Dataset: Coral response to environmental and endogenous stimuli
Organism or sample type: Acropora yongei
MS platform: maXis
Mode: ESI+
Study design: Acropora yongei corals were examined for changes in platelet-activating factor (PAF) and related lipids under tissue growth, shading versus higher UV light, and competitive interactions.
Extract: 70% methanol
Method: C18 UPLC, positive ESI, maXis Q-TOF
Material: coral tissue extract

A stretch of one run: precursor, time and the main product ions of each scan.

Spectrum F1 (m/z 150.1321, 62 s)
mz	RA
150.1330	0.12
136.1054	0.28
135.1038	1.00
134.9424	0.12
134.0975	0.81
131.0421	0.13
122.1033	0.15
120.0815	0.11
116.9287	0.12
107.0774	0.15

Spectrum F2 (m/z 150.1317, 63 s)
mz	RA
138.9352	0.10
136.1088	0.13
135.1042	1.00
134.0954	0.75
120.0832	0.10
118.9289	0.11
116.9298	0.09
106.0666	0.09
95.0719	0.10
91.0557	0.09

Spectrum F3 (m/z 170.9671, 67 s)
mz	RA
152.9530	0.31
138.9515	0.11
135.9394	0.16
134.9414	0.49
124.9743	0.17
123.0771	0.09
118.9233	0.15
116.9315	1.00
115.9654	0.20
106.9640	0.14

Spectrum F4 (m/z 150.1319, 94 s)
mz	RA
150.1315	0.20
148.1109	0.05
137.1162	0.07
136.1055	0.09
135.1051	1.00
134.0970	0.20
120.0809	0.15
116.9298	0.06
107.0740	0.08
106.0654	0.07

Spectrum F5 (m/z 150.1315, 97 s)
mz	RA
148.1083	0.13
136.1066	0.21
135.1040	1.00
134.9436	0.13
134.0962	0.81
121.0849	0.14
120.0806	0.24
118.0623	0.10
106.0644	0.10
93.0683	0.11

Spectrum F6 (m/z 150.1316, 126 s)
mz	RA
150.1284	0.13
146.9770	0.08
135.1046	1.00
134.9413	0.09
134.0963	0.49
121.0915	0.09
120.0848	0.08
118.0666	0.09
106.0644	0.15
94.0655	0.08

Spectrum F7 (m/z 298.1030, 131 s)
mz	RA
278.9042	0.18
265.0513	0.18
244.9045	0.22
221.9134	0.23
216.8875	0.20
177.9153	0.18
149.9062	0.18
136.9742	0.17
136.0621	1.00
98.9747	0.22

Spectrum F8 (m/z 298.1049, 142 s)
mz	RA
238.9243	0.13
231.9803	0.15
222.9136	0.11
216.8992	0.10
206.8794	0.12
194.9123	0.13
185.0978	0.11
137.0614	0.12
137.0347	0.12
136.0623	1.00

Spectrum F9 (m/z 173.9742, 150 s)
mz	RA
157.9621	0.17
156.9622	1.00
154.9452	0.17
139.9494	0.18
138.9534	0.71
133.9789	0.38
124.9731	0.17
113.9406	0.15
106.9599	0.15
97.9575	0.21

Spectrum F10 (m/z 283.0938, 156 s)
mz	RA
269.9304	0.09
265.1907	0.10
263.9030	0.10
170.9581	0.10
137.0657	0.30
136.0624	1.00
123.1126	0.10
119.0362	0.18
115.0865	0.10
114.0959	0.09

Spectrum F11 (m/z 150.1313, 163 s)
mz	RA
136.1053	0.15
135.1039	1.00
134.0967	0.33
122.0989	0.17
120.0793	0.15
108.0826	0.09
105.0606	0.09
103.0528	0.09
95.0874	0.09
94.0638	0.10

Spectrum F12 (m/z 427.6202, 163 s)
mz	RA
403.6957	0.17
385.1483	0.17
373.8744	0.17
269.1689	0.15
219.1530	0.16
216.0880	0.15
153.0659	0.16
144.0699	0.16
136.0621	1.00
102.0565	0.17

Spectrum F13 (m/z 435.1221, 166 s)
mz	RA
429.7993	0.14
427.8994	0.14
427.0764	0.14
388.9067	0.15
332.0796	0.16
250.1866	0.13
216.0860	0.27
181.1362	0.17
136.0630	1.00
98.9805	0.12

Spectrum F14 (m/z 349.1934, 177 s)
mz	RA
316.1517	0.67
283.0269	0.61
226.1612	0.65
215.8776	0.60
179.0506	0.66
156.9236	0.75
136.0604	0.77
130.0985	0.79
129.1004	1.00
110.0697	0.60

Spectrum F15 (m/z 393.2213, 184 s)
mz	RA
383.6774	0.71
364.8710	0.76
336.6943	0.68
308.2189	0.70
291.8157	0.67
290.9087	0.79
183.1212	0.66
159.0749	1.00
150.0329	0.70
149.0216	0.71

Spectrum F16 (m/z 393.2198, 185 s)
mz	RA
384.1416	0.80
379.2349	0.82
337.1656	0.78
334.1430	0.78
298.9025	0.89
267.9852	0.78
261.1341	0.86
169.1389	1.00
127.0337	0.78
95.0894	0.82

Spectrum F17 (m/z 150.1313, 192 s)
mz	RA
150.1293	0.29
146.9772	0.06
136.1062	0.11
135.1040	1.00
134.9475	0.08
134.0968	0.39
122.0945	0.07
121.9253	0.08
120.0828	0.26
118.0624	0.06

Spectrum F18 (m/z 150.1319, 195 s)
mz	RA
150.1289	0.29
135.1049	1.00
134.0975	0.60
133.9031	0.07
121.0810	0.11
120.0806	0.18
118.0689	0.08
111.0154	0.07
108.0882	0.08
107.0733	0.13

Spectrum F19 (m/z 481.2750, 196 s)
mz	RA
481.2678	1.00
457.3635	0.21
370.1741	0.22
360.1535	0.21
315.9676	0.23
285.9236	0.26
276.0891	0.25
131.0787	0.21
111.0385	0.21
110.0696	0.29

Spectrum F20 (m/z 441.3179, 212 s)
mz	RA
351.2322	0.07
229.1523	0.32
214.1669	0.09
213.1599	0.47
190.1024	0.07
186.1658	0.25
185.1657	1.00
157.1686	0.11
157.1306	0.07
116.0709	0.55

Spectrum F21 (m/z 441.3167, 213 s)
mz	RA
412.2819	0.14
379.1843	0.19
364.8444	0.16
355.9885	0.15
347.1450	0.15
305.1068	0.18
229.1575	0.14
213.1587	0.34
185.1667	1.00
116.0708	0.99

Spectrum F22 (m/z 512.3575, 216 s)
mz	RA
285.2060	0.27
284.1965	0.47
239.1796	0.15
229.1544	0.27
227.1745	0.20
199.1827	0.18
172.1184	0.27
171.1135	1.00
143.1174	0.39
116.0716	0.48

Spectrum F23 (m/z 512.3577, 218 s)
mz	RA
284.1994	0.72
229.1582	0.38
227.1701	0.22
199.1795	0.22
185.1750	0.15
171.1135	1.00
153.1571	0.14
144.1273	0.14
143.1179	0.22
116.0731	0.23

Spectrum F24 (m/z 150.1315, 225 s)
mz	RA
150.1276	0.13
136.1106	0.22
135.1043	1.00
134.9404	0.08
134.0984	0.79
122.0932	0.06
121.0863	0.14
120.0817	0.22
107.0764	0.09
106.0652	0.06

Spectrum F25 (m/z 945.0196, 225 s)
mz	RA
763.2381	1.00
699.8398	0.75
680.5062	0.79
629.2316	0.65
509.2061	0.84
474.1862	0.91
413.2439	0.79
396.1576	0.91
334.1317	0.91
186.0791	0.67

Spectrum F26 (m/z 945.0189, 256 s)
mz	RA
945.0153	0.90
830.0106	0.59
681.6964	0.75
560.3173	0.69
451.1879	0.69
449.2285	0.65
319.1954	0.72
311.1434	0.68
274.9298	1.00
107.9627	0.62

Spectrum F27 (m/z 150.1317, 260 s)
mz	RA
150.1278	0.25
142.9780	0.07
136.1067	0.24
135.1042	1.00
134.0968	0.62
133.0749	0.05
120.1028	0.07
120.0829	0.16
107.0744	0.06
104.0513	0.08

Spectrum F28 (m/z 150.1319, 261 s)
mz	RA
136.1056	0.16
135.1042	1.00
134.0967	0.41
122.0988	0.05
121.0859	0.08
120.0806	0.08
116.9297	0.07
107.0756	0.06
95.0776	0.05
93.0693	0.07

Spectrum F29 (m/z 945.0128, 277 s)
mz	RA
807.2456	0.58
804.6749	0.67
804.2233	0.58
779.7549	0.58
776.6127	0.63
752.6804	0.77
706.6798	1.00
603.8682	0.56
363.2115	0.69
343.2145	0.54

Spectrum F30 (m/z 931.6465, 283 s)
mz	RA
468.3257	0.13
467.3192	0.24
466.3179	1.00
449.3106	0.19
448.3042	0.74
432.3026	0.11
431.2981	0.19
430.2961	0.59
413.2885	0.16
412.2831	0.53

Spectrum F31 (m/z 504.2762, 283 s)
mz	RA
502.2163	0.46
486.5128	0.58
486.2527	0.65
341.1904	1.00
239.1878	0.43
227.1470	0.45
197.0800	0.46
179.0487	0.55
163.1485	0.50
162.0219	0.84

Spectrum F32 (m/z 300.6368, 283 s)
mz	RA
290.1084	0.31
253.1398	0.93
244.1313	1.00
235.1254	0.34
233.1094	0.36
197.1191	0.32
191.0860	0.34
176.0805	0.33
146.1172	0.31
106.0749	0.44

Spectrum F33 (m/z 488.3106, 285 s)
mz	RA
470.2896	0.63
438.2575	0.71
433.9353	0.68
404.0477	0.71
398.3832	0.60
309.1281	0.62
290.9563	0.58
203.9957	0.62
202.0532	0.58
193.1188	1.00

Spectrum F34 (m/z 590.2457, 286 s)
mz	RA
548.2524	0.28
504.2192	0.42
503.1992	1.00
453.1747	0.24
423.2372	0.55
406.2429	0.32
405.2274	0.34
330.9456	0.24
299.1639	0.29
241.1660	0.26

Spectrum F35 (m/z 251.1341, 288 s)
mz	RA
234.9530	0.29
234.9297	0.21
186.9897	0.21
180.9060	0.19
169.0999	0.19
149.0610	0.90
133.0041	0.23
121.0283	1.00
109.0281	0.20
97.0673	0.23

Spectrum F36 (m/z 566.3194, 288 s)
mz	RA
566.3124	0.45
444.9275	0.11
277.1848	0.12
268.1282	0.09
231.0354	0.09
205.1283	0.09
185.0722	0.12
184.0726	1.00
123.0407	0.09
104.1070	0.50

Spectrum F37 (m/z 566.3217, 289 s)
mz	RA
566.3175	0.50
549.3196	0.19
409.2606	0.15
302.1382	0.16
293.1702	0.17
277.1831	0.25
226.0502	0.14
184.0732	1.00
144.0698	0.15
104.1080	0.40

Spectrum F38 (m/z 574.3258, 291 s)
mz	RA
405.1321	0.18
347.1929	0.21
294.1762	0.18
253.1574	0.18
236.1514	0.18
210.0541	0.17
185.0760	0.22
184.0737	1.00
171.1141	0.19
104.1060	0.32

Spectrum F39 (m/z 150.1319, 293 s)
mz	RA
137.1140	0.04
136.1091	0.13
135.1044	1.00
134.0970	0.53
120.0810	0.18
115.0545	0.04
108.0739	0.04
106.0636	0.04
105.0700	0.03
95.0789	0.04

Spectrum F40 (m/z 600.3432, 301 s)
mz	RA
582.3248	0.21
530.8215	0.13
451.8478	0.13
445.4027	0.15
349.2063	0.12
320.0990	0.13
185.0736	0.13
184.0743	1.00
133.0998	0.13
104.1081	0.32

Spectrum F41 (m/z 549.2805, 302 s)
mz	RA
549.2726	1.00
547.2726	0.18
547.2404	0.20
439.1708	0.09
407.9136	0.08
390.3412	0.08
387.2294	0.10
320.8507	0.09
163.0631	0.10
109.0678	0.08

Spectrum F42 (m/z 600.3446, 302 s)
mz	RA
582.3230	0.45
513.2657	0.17
452.8213	0.18
397.2087	0.16
312.1378	0.18
257.2093	0.15
221.1168	0.15
184.0748	1.00
125.0021	0.17
104.1077	0.34

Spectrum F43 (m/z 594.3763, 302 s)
mz	RA
592.3516	0.48
576.3588	0.92
419.0419	0.44
377.2318	0.59
375.8631	0.44
349.2026	0.42
325.0925	0.42
251.0880	0.47
132.1038	0.44
104.1065	1.00

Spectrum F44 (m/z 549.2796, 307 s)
mz	RA
547.2530	1.00
386.2118	0.09
385.1565	0.10
359.1394	0.08
358.1211	0.11
344.8797	0.08
343.9157	0.08
279.1533	0.09
139.0011	0.08
115.9636	0.12

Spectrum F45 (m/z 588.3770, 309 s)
mz	RA
588.3732	0.26
503.2876	0.21
412.8643	0.17
381.8165	0.16
359.1461	0.18
260.0564	0.17
215.0713	0.20
185.0763	0.26
184.0738	1.00
104.1072	0.41

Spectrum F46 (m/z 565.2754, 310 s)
mz	RA
469.1210	0.19
440.1678	0.32
439.1558	1.00
438.5074	0.21
423.9566	0.20
277.0985	0.22
223.1127	0.26
181.0988	0.19
179.1437	0.20
169.0897	0.19

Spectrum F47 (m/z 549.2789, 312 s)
mz	RA
549.2708	1.00
547.2481	0.21
534.3403	0.18
494.8135	0.15
446.8145	0.19
431.2364	0.15
388.7931	0.16
360.0854	0.18
255.0959	0.15
95.0118	0.17

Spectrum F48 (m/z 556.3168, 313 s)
mz	RA
554.3611	0.08
553.3537	0.12
540.3080	0.12
538.2957	0.15
497.2353	0.11
437.5204	0.09
233.2157	0.08
184.0731	1.00
125.0002	0.13
104.1069	0.52

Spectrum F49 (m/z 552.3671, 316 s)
mz	RA
535.3452	0.67
534.3433	1.00
451.4963	0.39
433.9685	0.42
328.1638	0.40
221.1551	0.43
184.0766	0.69
132.0969	0.53
112.0895	0.44
104.1080	0.53

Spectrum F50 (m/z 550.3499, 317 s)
mz	RA
534.3488	0.41
503.7693	0.24
495.2650	0.22
364.8710	0.23
346.9671	0.24
179.1038	0.28
163.0731	0.22
132.1024	0.52
117.0547	0.25
104.1081	1.00

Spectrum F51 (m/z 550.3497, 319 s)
mz	RA
550.3417	1.00
497.5619	0.21
321.2035	0.19
270.9121	0.22
251.0879	0.18
180.1120	0.18
147.0810	0.22
132.0997	0.48
105.1096	0.18
104.1075	0.73

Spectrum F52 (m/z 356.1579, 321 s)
mz	RA
313.1469	0.34
275.1236	1.00
237.0664	0.31
228.0564	0.70
201.0056	0.24
194.0942	0.28
182.0327	0.24
158.9966	0.36
156.0366	0.68
147.0307	0.32

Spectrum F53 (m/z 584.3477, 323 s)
mz	RA
566.3180	0.24
475.3746	0.13
463.8213	0.15
445.8769	0.15
353.1105	0.15
258.1213	0.14
209.0923	0.17
194.9984	0.16
185.0750	0.35
184.0752	1.00

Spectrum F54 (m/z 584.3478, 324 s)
mz	RA
568.3405	0.10
566.3199	0.38
548.3064	0.11
249.1806	0.07
184.0739	1.00
163.0147	0.06
132.1061	0.07
131.0970	0.08
105.1171	0.06
104.1073	0.35

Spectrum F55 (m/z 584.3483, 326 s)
mz	RA
582.3130	0.13
567.3323	0.09
566.3278	0.16
523.2764	0.06
522.2239	0.04
185.0761	0.10
184.0741	1.00
125.0047	0.04
123.0848	0.04
104.1079	0.31

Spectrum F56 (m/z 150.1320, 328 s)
mz	RA
150.1282	0.12
137.1142	0.04
136.1077	0.12
135.1048	1.00
134.1207	0.06
134.0965	0.47
124.0774	0.05
120.0816	0.24
118.0647	0.08
106.0663	0.06

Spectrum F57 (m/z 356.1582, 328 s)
mz	RA
356.1569	0.36
311.0648	0.35
293.0540	0.57
275.1252	1.00
228.0588	0.44
219.0542	0.33
217.0391	0.33
194.0953	0.89
158.9987	0.38
156.0375	0.66

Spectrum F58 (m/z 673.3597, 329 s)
mz	RA
257.1866	0.31
241.1936	0.36
239.1798	0.55
229.1966	0.42
215.1822	1.00
215.1395	0.35
149.1351	0.63
135.1193	0.32
133.0664	0.32
119.0841	0.35

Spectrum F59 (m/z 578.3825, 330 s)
mz	RA
576.3508	0.08
562.3744	0.11
561.3629	0.39
560.3612	1.00
432.4860	0.07
375.1227	0.08
184.0731	0.12
132.1026	0.48
105.1122	0.09
104.1082	0.98

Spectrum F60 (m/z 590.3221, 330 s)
mz	RA
507.2464	0.14
485.2561	0.26
407.3002	0.16
406.3002	0.33
405.2988	1.00
387.2956	0.19
332.2624	0.14
290.2214	0.17
184.0726	0.35
133.1030	0.17

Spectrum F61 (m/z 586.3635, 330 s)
mz	RA
569.3582	0.18
568.3423	0.20
405.2964	0.27
350.0510	0.14
265.0450	0.16
191.1356	0.17
189.1284	0.20
184.0739	1.00
145.0631	0.13
104.1073	0.28

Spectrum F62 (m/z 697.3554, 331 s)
mz	RA
695.3279	1.00
546.1532	0.15
357.6565	0.16
357.1848	0.17
356.6537	0.20
343.2075	0.15
276.1290	0.17
226.9546	0.17
211.1465	0.17
179.0773	0.22

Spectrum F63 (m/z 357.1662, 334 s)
mz	RA
316.1643	0.30
311.0649	0.54
293.0557	0.48
276.1308	1.00
228.0600	0.75
219.0528	0.74
158.9983	0.47
156.0365	0.68
147.0293	0.30
105.0717	0.29

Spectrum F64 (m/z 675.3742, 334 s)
mz	RA
673.3430	1.00
260.2036	0.30
259.2059	0.74
241.1950	0.70
213.1626	0.30
175.1507	0.31
163.0587	0.27
149.1317	0.42
147.1146	0.35
117.0546	0.30

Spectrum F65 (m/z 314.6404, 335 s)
mz	RA
289.1294	0.51
262.1098	0.34
261.1133	0.56
252.1060	0.44
210.9650	0.46
192.9557	0.47
179.1419	0.63
172.9506	0.43
154.9429	0.53
136.9321	1.00

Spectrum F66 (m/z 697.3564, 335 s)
mz	RA
695.3221	1.00
628.3701	0.37
569.2758	0.39
485.7975	0.43
385.2071	0.37
385.1798	0.36
338.8853	0.41
297.1674	0.39
283.0336	0.40
221.0901	0.38

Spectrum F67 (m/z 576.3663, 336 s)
mz	RA
496.9939	0.17
442.8818	0.18
405.2088	0.16
385.2032	0.14
367.1784	0.15
279.1598	0.15
184.0758	0.16
178.1038	0.15
132.1047	0.27
104.1079	1.00

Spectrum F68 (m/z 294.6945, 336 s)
mz	RA
205.1529	0.27
185.0816	0.26
184.0748	1.00
170.0564	0.18
155.0099	0.20
135.0779	0.20
123.0817	0.42
111.0805	0.19
104.1096	0.31
95.0817	0.18

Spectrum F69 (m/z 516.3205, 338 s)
mz	RA
402.8645	0.09
333.2486	0.12
319.3195	0.09
217.2012	0.11
185.0796	0.16
184.0742	1.00
146.1075	0.11
123.0663	0.11
119.0896	0.09
104.1087	0.23

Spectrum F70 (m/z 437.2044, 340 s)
mz	RA
366.1987	0.62
337.1544	0.58
316.8985	0.72
311.8878	0.74
305.1518	0.66
303.1171	1.00
265.9331	0.68
252.0473	0.60
167.1003	0.64
153.0609	0.56

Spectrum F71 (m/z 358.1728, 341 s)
mz	RA
321.0523	0.24
293.0572	0.58
277.1388	1.00
237.0602	0.26
228.0590	0.55
219.0188	0.29
201.0060	0.27
170.9988	0.24
156.0359	0.64
98.9753	0.29

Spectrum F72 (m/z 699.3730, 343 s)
mz	RA
697.3191	0.80
532.7674	0.77
528.2981	0.85
435.1015	0.76
403.2245	0.85
379.1653	0.80
378.0510	1.00
331.2248	0.81
315.0488	0.86
268.3145	0.85

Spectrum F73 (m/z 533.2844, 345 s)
mz	RA
395.4854	0.65
378.2670	0.73
365.2137	0.79
303.1290	0.65
296.0915	0.70
253.1770	0.65
237.0458	1.00
184.0679	0.63
182.0297	0.73
158.9923	0.69

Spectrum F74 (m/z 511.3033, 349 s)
mz	RA
257.1921	0.40
239.1806	0.34
215.1796	1.00
213.1652	0.35
187.1459	0.34
161.1371	0.35
145.1010	0.74
129.0689	0.35
119.0878	0.34
105.0679	0.32

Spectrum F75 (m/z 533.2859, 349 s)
mz	RA
404.4683	0.41
371.2229	0.53
289.1432	0.49
285.2465	0.59
275.1180	1.00
259.0779	0.67
185.0406	0.64
109.1031	0.59
104.1062	0.60
102.0191	0.45

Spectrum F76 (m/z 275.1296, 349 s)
mz	RA
205.0449	0.32
191.0199	0.56
175.0269	0.35
156.0335	0.88
149.0149	0.45
147.0289	0.44
131.0007	1.00
120.0887	0.37
118.0301	0.33
98.9757	0.32

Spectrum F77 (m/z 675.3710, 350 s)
mz	RA
520.7730	0.94
481.8318	1.00
349.2324	0.82
315.1972	0.94
289.1399	0.80
261.2196	0.89
243.1358	0.80
161.0919	0.80
133.0502	0.88
95.0876	0.85

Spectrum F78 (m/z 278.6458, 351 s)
mz	RA
258.0457	0.28
240.0966	0.21
192.9594	0.19
184.0734	1.00
180.9552	0.25
167.0501	0.18
162.9446	0.35
149.0084	0.18
112.9914	0.33
104.1055	0.36

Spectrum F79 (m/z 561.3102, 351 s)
mz	RA
561.3118	0.15
540.2483	0.11
525.3194	0.10
524.2708	0.10
506.2386	0.24
505.2307	1.00
288.9230	0.10
106.0707	0.10
104.1061	0.44
97.0262	0.10

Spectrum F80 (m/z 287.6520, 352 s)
mz	RA
240.0918	0.22
237.0975	0.23
228.9794	0.22
222.0884	0.22
184.0746	1.00
184.0272	0.27
136.9998	0.22
135.9257	0.21
112.9922	0.40
104.1091	0.41

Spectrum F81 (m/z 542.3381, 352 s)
mz	RA
524.3134	0.06
483.2405	0.04
482.2379	0.12
481.2340	0.21
185.0759	0.07
184.0742	1.00
146.9818	0.06
125.0005	0.09
105.1102	0.05
104.1073	0.45

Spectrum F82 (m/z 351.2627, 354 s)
mz	RA
241.1951	0.43
175.1483	0.74
161.1332	0.57
147.1166	0.52
133.1027	0.44
131.0857	0.50
129.0708	0.48
121.1021	1.00
119.0862	0.71
105.0706	0.78

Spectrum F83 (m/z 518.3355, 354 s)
mz	RA
457.2349	0.09
383.2147	0.08
362.8676	0.08
258.1125	0.13
185.0744	0.08
184.0752	1.00
175.1736	0.08
163.1472	0.08
106.0751	0.08
104.1071	0.22

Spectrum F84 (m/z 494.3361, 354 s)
mz	RA
476.3441	0.14
421.2945	0.11
240.1016	0.10
221.0847	0.12
184.0754	1.00
161.1348	0.12
133.1033	0.09
129.0720	0.09
127.0367	0.10
104.1073	0.31

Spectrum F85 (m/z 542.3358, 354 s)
mz	RA
524.3153	0.14
481.2301	0.26
451.9967	0.15
352.0391	0.14
321.0439	0.14
219.0064	0.16
184.0749	1.00
175.1131	0.16
146.9897	0.16
95.0101	0.14

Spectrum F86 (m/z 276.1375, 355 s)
mz	RA
253.1141	0.21
217.0367	0.17
203.0215	0.19
185.0367	0.16
156.0346	0.38
149.0124	0.17
133.0618	0.18
131.0025	1.00
98.9744	0.20
97.0264	0.21

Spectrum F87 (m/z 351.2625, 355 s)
mz	RA
241.1954	0.63
171.1153	0.41
161.1333	0.49
159.1189	0.46
147.1140	0.66
145.0998	0.43
133.1018	0.61
121.1014	0.46
119.0866	0.54
105.0695	1.00

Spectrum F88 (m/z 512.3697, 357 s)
mz	RA
391.1786	0.16
349.8312	0.17
264.0965	0.17
215.1414	0.17
179.0959	0.17
178.1092	0.16
147.1186	0.23
145.0995	0.19
132.0986	0.16
104.1081	1.00

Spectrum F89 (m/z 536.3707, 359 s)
mz	RA
534.3161	0.16
475.2593	0.15
459.3065	0.18
340.6901	0.17
337.2240	0.16
293.1704	0.15
233.1240	0.16
154.9999	0.16
132.1029	0.67
104.1071	1.00

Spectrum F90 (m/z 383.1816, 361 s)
mz	RA
367.1981	0.34
302.1466	1.00
237.0241	0.22
228.0593	0.42
221.1190	0.55
219.0526	0.22
210.0432	0.23
199.0322	0.27
164.0148	0.20
145.1062	0.20

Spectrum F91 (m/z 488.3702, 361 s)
mz	RA
336.1177	0.27
314.1097	0.25
310.9083	0.28
287.1432	0.24
261.1616	0.25
222.9227	0.27
201.0080	0.34
175.0679	0.25
132.1042	0.99
104.1084	1.00

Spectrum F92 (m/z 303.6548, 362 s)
mz	RA
240.1010	0.94
211.0307	0.44
184.0745	1.00
181.0266	0.61
162.9503	0.69
135.9281	0.42
125.0005	0.60
121.1071	0.44
112.9912	0.63
104.1077	0.73

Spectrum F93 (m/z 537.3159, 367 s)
mz	RA
489.2818	0.82
467.1962	0.69
432.0923	0.84
413.1268	0.80
387.9028	0.68
293.1396	0.76
278.1360	0.84
131.0832	0.70
110.0300	0.80
104.1068	1.00

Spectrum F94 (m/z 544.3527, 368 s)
mz	RA
462.8616	0.16
433.4792	0.13
405.3446	0.13
404.4876	0.13
404.1635	0.18
353.1516	0.13
258.1170	0.20
185.0862	0.25
184.0739	1.00
104.1073	0.57

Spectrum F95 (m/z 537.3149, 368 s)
mz	RA
465.2393	0.69
368.2085	0.66
306.3559	0.83
287.0822	0.66
263.0913	0.78
262.9299	0.67
259.0461	0.67
227.0568	0.84
123.0949	0.83
104.1102	1.00

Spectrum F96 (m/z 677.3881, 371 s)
mz	RA
674.1885	0.73
606.3217	0.80
556.0202	0.83
526.2143	0.69
496.8656	0.75
363.1855	0.73
307.1580	0.87
295.1492	0.76
239.0908	1.00
137.0535	0.77

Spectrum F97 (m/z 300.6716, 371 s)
mz	RA
259.0989	0.27
257.2596	0.26
249.0248	0.30
234.1367	0.62
212.1116	0.40
175.0968	0.39
132.1025	0.79
119.0841	0.30
104.1066	1.00
100.9966	0.27

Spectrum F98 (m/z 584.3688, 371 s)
mz	RA
544.3442	0.04
527.2834	0.08
526.2865	0.40
525.2831	1.00
482.2552	0.08
481.2592	0.09
425.2744	0.10
311.1481	0.03
301.2020	0.04
277.1401	0.03

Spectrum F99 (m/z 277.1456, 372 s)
mz	RA
203.0229	0.29
201.0070	0.22
196.1100	0.26
191.0206	0.41
156.0370	0.58
149.0169	0.49
147.0293	0.36
131.0019	1.00
121.0994	0.24
91.0558	0.23

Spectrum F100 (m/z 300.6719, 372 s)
mz	RA
234.1358	0.63
175.0995	0.54
161.0135	0.68
157.0159	0.49
135.1195	0.66
133.0715	0.55
132.1030	0.59
117.0720	0.56
112.9904	0.88
104.1075	1.00
